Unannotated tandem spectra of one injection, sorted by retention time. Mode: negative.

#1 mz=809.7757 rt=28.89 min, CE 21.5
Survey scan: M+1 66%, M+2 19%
89.972 1
89.978 5
103.962 1
112.014 1
169.125 1
374.062 1
460.039 1
518.958 1
714.295 1
765.787 3
809.776 100

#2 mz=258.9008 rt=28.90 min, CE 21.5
99.924 5
164.888 45
200.858 100

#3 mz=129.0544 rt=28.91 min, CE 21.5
55.949 43
85.028 100
129.055 44

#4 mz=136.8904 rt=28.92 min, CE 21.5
93.033 12
93.044 5
115.874 3
136.890 100

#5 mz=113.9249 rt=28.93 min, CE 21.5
57.033 5
68.994 100
69.998 90
113.925 24

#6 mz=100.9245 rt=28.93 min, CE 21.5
69.940 6
69.944 47
100.925 100

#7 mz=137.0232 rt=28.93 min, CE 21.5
93.033 84
93.044 56
108.020 21
137.023 100

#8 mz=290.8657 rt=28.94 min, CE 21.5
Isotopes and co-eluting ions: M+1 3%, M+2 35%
164.888 9
258.876 100
290.865 5

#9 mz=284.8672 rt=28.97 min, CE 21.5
112.984 15
158.889 12
252.877 100
284.867 6

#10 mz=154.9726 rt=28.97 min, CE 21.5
58.990 14
60.986 26
68.994 16
112.984 100

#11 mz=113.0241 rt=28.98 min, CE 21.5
68.994 100

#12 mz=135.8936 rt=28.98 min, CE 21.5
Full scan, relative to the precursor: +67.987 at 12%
69.821 6
71.054 6
97.266 20
97.692 6
135.893 100

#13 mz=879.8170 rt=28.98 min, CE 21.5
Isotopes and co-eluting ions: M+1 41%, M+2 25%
80.014 3
211.096 4
301.760 4
560.042 4
622.907 4
797.622 4
879.818 100

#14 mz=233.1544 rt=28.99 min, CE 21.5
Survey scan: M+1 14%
63.950 2
112.984 6
138.999 25
188.942 5
200.939 6
201.880 2
201.940 5
214.106 2
233.154 100

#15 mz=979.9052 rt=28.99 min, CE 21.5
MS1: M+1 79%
70.884 3
81.888 1
108.874 1
108.882 5
375.266 1
855.421 1
877.452 1
935.915 2
979.906 100

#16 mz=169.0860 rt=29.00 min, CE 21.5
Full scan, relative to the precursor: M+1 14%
70.921 5
70.924 7
70.928 16
71.049 7
81.972 5
123.080 5
125.096 100
135.002 5
169.086 40

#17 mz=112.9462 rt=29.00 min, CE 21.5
68.994 100

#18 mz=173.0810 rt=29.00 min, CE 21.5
59.012 10
61.987 9
78.953 10
111.080 49
112.984 12
127.112 8
129.017 6
129.878 18
154.169 7
155.885 7
173.081 100

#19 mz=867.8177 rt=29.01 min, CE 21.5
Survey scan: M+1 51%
70.104 4
706.141 5
722.322 5
867.817 100

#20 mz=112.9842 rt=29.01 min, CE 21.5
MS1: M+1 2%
68.994 100
112.984 10

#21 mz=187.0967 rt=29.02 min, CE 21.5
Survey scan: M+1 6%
89.098 3
116.927 4
125.096 45
129.935 4
142.897 13
143.898 16
158.892 20
159.893 26
187.097 100

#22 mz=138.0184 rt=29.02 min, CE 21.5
68.889 3
108.020 13
138.018 100

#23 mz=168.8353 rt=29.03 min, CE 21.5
55.017 5
71.049 9
110.921 5
125.096 100
168.835 99

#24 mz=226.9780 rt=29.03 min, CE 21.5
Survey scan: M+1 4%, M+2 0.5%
68.994 7
112.984 100

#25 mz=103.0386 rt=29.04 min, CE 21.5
57.033 100
59.049 26
61.987 15
82.881 10
103.039 21

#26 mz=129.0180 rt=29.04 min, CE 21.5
52.992 58
61.987 100
85.028 81
94.050 54
101.023 69
106.896 49
129.018 70

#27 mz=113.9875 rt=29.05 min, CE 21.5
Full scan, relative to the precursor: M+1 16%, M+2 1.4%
59.049 4
68.994 100
69.998 84
97.930 4
113.988 18

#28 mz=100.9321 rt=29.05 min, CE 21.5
53.976 2
100.932 100

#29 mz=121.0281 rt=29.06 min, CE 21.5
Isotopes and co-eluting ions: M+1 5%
62.338 2
69.820 8
69.824 17
71.343 2
93.256 2
98.203 2
111.304 2
121.028 100

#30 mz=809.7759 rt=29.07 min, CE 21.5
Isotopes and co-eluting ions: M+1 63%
89.977 5
118.115 2
377.105 3
459.944 3
689.757 3
693.363 2
765.776 3
809.776 100

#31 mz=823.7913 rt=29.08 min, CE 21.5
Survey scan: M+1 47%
58.059 1
59.022 1
217.201 1
225.842 1
281.915 1
779.797 2
823.791 100

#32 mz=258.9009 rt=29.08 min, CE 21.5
70.964 8
70.968 11
164.888 48
200.858 100

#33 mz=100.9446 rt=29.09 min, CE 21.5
99.924 31
100.924 50
100.932 100
100.945 68
101.023 2

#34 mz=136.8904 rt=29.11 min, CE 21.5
60.012 2
71.014 11
93.033 10
93.044 7
135.087 2
136.890 100

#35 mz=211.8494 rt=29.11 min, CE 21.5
118.923 18
179.858 100
180.858 43
211.848 15

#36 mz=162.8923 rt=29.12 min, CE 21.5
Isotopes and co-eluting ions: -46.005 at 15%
91.053 3
101.922 4
104.000 3
118.991 6
119.049 6
162.893 100

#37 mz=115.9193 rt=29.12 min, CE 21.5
99.924 14
115.919 100

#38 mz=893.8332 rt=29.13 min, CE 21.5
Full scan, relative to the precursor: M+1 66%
483.460 1
543.480 1
849.843 3
893.833 100

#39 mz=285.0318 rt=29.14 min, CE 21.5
112.984 15
158.889 8
252.877 100

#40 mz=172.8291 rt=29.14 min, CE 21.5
57.982 2
76.957 4
78.953 7
111.080 28
112.984 13
129.878 3
172.830 100

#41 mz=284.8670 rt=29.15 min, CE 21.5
112.984 19
158.889 9
252.877 100
284.867 4

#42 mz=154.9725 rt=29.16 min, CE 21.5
58.990 12
60.986 28
68.994 17
112.984 100

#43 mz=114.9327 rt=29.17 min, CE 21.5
68.994 59
70.908 30
97.930 11
99.924 35
107.038 4
114.933 100

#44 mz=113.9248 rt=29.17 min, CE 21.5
59.049 6
68.994 100
69.998 88
113.925 30

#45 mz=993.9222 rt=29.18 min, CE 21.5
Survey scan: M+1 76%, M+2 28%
70.925 2
377.158 1
949.930 1
993.922 100

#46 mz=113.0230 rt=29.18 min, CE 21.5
68.994 100

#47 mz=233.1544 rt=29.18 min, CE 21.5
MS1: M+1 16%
112.984 8
137.003 2
138.999 29
157.883 2
159.893 2
188.942 5
200.940 6
201.880 2
201.941 5
224.809 1
233.154 100

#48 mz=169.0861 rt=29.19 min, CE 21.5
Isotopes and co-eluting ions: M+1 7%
71.048 7
86.885 4
125.059 9
125.096 100
126.100 7
134.864 13
169.086 37

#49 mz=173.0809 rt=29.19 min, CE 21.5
76.958 6
110.865 6
111.080 50
112.984 22
114.063 5
129.878 18
133.864 6
135.993 5
173.081 100

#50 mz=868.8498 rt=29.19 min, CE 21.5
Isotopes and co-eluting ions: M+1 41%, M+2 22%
241.051 2
250.724 2
348.834 2
824.851 4
868.849 100

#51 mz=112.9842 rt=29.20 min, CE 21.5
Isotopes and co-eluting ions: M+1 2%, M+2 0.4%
68.994 100
112.984 10

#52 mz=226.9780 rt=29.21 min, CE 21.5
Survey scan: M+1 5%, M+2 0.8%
68.994 8
112.984 100

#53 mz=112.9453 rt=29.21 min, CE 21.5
68.994 100

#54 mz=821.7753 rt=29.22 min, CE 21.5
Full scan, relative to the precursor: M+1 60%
70.886 4
70.890 4
258.803 1
315.195 2
690.072 1
821.775 100

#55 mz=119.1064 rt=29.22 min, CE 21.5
61.987 59
68.063 32
100.925 100
101.922 51

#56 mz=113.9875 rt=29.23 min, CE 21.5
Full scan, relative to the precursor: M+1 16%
59.049 4
68.994 100
69.998 92
113.988 19

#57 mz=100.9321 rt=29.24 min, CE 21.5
52.996 2
57.033 2
82.062 2
91.917 2
98.958 3
100.932 100

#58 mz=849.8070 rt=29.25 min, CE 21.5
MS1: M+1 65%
70.887 7
97.924 1
135.037 1
165.973 1
314.223 1
558.275 2
805.814 3
849.807 100

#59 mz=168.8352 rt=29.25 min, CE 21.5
71.049 7
125.059 6
125.096 100
158.996 5
168.835 78

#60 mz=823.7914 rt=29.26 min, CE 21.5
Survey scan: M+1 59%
70.432 2
91.529 1
91.535 6
779.801 3
823.791 100

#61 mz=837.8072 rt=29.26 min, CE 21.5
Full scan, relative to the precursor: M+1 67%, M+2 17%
93.086 1
93.093 6
793.815 2
837.807 100

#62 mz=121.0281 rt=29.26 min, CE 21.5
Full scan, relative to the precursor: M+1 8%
71.958 2
94.028 2
121.028 100

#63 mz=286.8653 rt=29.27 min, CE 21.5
112.984 6
160.887 11
254.875 100

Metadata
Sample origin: Solanum lycopersicum
Instrument: Thermo Q Exactive Plus Orbitrap
Treatment: hypoxia (48 h waterlogging)
Strain: Moneymaker
Material: roots
Extract: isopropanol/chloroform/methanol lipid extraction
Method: C30 reversed phase, negative mode
Run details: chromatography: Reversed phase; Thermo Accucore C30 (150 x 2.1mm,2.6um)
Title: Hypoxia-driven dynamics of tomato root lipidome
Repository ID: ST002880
